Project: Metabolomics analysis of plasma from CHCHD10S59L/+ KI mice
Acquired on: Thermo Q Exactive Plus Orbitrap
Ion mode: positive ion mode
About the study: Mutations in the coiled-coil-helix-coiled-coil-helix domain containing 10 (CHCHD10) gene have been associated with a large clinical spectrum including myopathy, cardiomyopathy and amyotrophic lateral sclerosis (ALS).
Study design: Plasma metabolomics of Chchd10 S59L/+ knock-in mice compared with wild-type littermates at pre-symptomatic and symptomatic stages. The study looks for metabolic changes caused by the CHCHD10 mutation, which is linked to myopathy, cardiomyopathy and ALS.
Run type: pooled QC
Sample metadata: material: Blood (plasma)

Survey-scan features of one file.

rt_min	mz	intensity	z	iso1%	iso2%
1.39	250.217	7.0e5	-	-	-
1.39	494.360	6.8e5	-	-	-
1.39	494.408	6.7e5	-	-	-
1.39	363.265	6.3e5	-	-	-
1.39	369.240	6.0e5	-	-	-
1.40	775.569	2.1e6	-	-	-
1.40	397.271	1.4e6	-	-	-
1.40	319.203	1.4e6	-	-	-
1.40	227.176	1.1e6	-	-	-
1.40	564.321	7.7e5	-	-	-
1.40	601.519	6.5e5	-	-	-
1.40	603.537	1.3e6	-	-	-
1.40	299.234	1.1e6	-	-	-
1.40	575.505	6.2e5	-	-	-
1.40	371.255	6.2e5	-	-	-
1.40	634.803	5.1e5	-	-	-
1.41	225.050	1.0e6	-	-	-
1.41	188.071	4.9e5	-	-	-
1.41	815.579	2.3e6	1	64	17
1.41	144.102	2.1e6	-	-	-
1.41	310.202	1.2e6	-	-	-
1.41	464.350	9.4e5	-	-	-
1.41	315.192	8.1e5	-	-	-
1.41	468.380	7.5e5	-	-	-
1.41	766.535	5.0e5	-	-	-
1.41	144.983	4.9e5	-	-	-
1.41	177.092	4.8e5	-	-	-
1.41	275.165	4.7e5	-	-	-
1.41	207.077	4.4e5	-	-	-
1.41	279.138	4.3e5	-	-	-
1.42	333.216	2.2e6	1	17	-
1.42	151.076	1.0e6	-	-	-
1.42	349.211	1.5e6	-	-	-
1.42	201.103	5.8e5	-	-	-
1.42	102.092	5.6e5	-	-	-
1.42	141.984	4.3e5	-	-	-
1.42	361.232	3.8e5	-	-	-
1.43	146.060	2.2e6	-	-	-
1.43	361.211	1.4e6	-	-	-
1.43	127.076	1.1e6	-	-	-
